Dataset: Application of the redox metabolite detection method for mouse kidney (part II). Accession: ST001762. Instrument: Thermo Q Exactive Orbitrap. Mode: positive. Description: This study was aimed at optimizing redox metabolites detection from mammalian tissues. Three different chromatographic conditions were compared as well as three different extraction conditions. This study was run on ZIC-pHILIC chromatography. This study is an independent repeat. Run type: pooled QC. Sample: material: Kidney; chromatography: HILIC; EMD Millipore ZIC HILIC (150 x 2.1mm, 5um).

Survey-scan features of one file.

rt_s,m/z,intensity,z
448,91.054,3.9e4,-
448,191.105,3.8e4,-
448,159.157,3.7e4,-
448,157.170,3.7e4,-
448,152.071,3.2e4,-
450,307.065,1.9e5,-
450,115.123,1.6e5,-
450,285.083,1.6e5,-
450,211.105,8.9e4,-
450,153.041,8.2e4,-
450,119.049,6.4e4,-
450,174.085,5.0e4,-
450,247.092,4.1e4,-
450,323.039,3.9e4,-
450,201.160,3.6e4,-
450,121.101,3.3e4,-
451,198.089,3.0e5,-
451,145.100,5.1e4,-
451,358.980,4.2e4,-
451,150.027,4.0e4,-
451,203.139,3.8e4,-
451,332.280,3.2e4,-
453,251.988,5.1e4,-
453,126.091,4.3e4,-
453,210.170,3.9e4,-
454,197.975,9.8e4,-
454,334.186,9.1e4,-
454,202.922,5.3e4,-
454,237.018,4.1e4,-
454,187.144,3.4e4,-
456,214.119,1.4e5,-
456,121.065,5.3e4,-
456,227.200,3.5e4,-
457,218.114,7.0e4,-
457,302.160,7.0e4,-
457,270.217,5.9e4,-
457,403.305,4.5e4,-
457,241.116,4.1e4,-
457,131.086,3.2e4,-
459,275.160,2.6e5,-
459,269.149,1.6e5,-
459,316.188,5.5e4,-
459,240.096,4.1e4,-
459,133.086,3.2e4,-
459,164.092,2.9e4,-
460,260.160,7.8e4,-
460,218.988,6.3e4,-
460,170.964,6.3e4,-
460,230.102,4.8e4,-
460,417.041,3.1e4,-
460,137.096,3.0e4,-
462,219.134,1.6e5,-
462,243.145,5.8e4,-
462,256.093,3.9e4,-
463,255.134,2.6e5,1
463,200.128,4.1e4,-
465,122.081,2.4e5,-
465,276.144,1.1e5,-
465,280.105,7.7e4,-
465,313.176,4.5e4,-
465,267.155,4.2e4,-
466,419.991,2.3e5,-
466,146.117,2.1e5,-
466,144.066,1.9e5,-
466,266.962,1.2e5,-
466,399.012,1.1e5,-
466,441.973,8.4e4,-
466,422.028,6.5e4,-
466,242.066,6.5e4,-
466,400.004,5.6e4,-
466,405.300,4.8e4,-
466,185.117,4.4e4,-
466,100.039,4.1e4,-
468,204.123,2.5e5,-
468,269.088,1.8e5,-
468,189.087,1.0e5,-
468,314.182,9.9e4,-
468,231.170,7.2e4,-
468,117.066,4.7e4,-
468,262.165,4.1e4,-
469,229.155,3.3e5,-
469,132.102,2.1e5,-
469,80.948,8.7e4,-
469,252.053,6.6e4,-
469,539.164,5.4e4,-
469,261.054,4.7e4,-
469,213.123,4.6e4,-
469,124.041,3.7e4,-
471,162.136,1.5e5,-
471,248.124,1.5e5,-
471,285.200,8.1e4,-
471,421.085,7.8e4,-
471,224.977,7.7e4,-
471,338.342,7.1e4,-
471,330.336,7.0e4,-
471,229.235,6.2e4,-
471,244.191,5.6e4,-
472,260.074,2.8e5,-
472,89.035,1.3e5,-
472,395.017,1.0e5,-
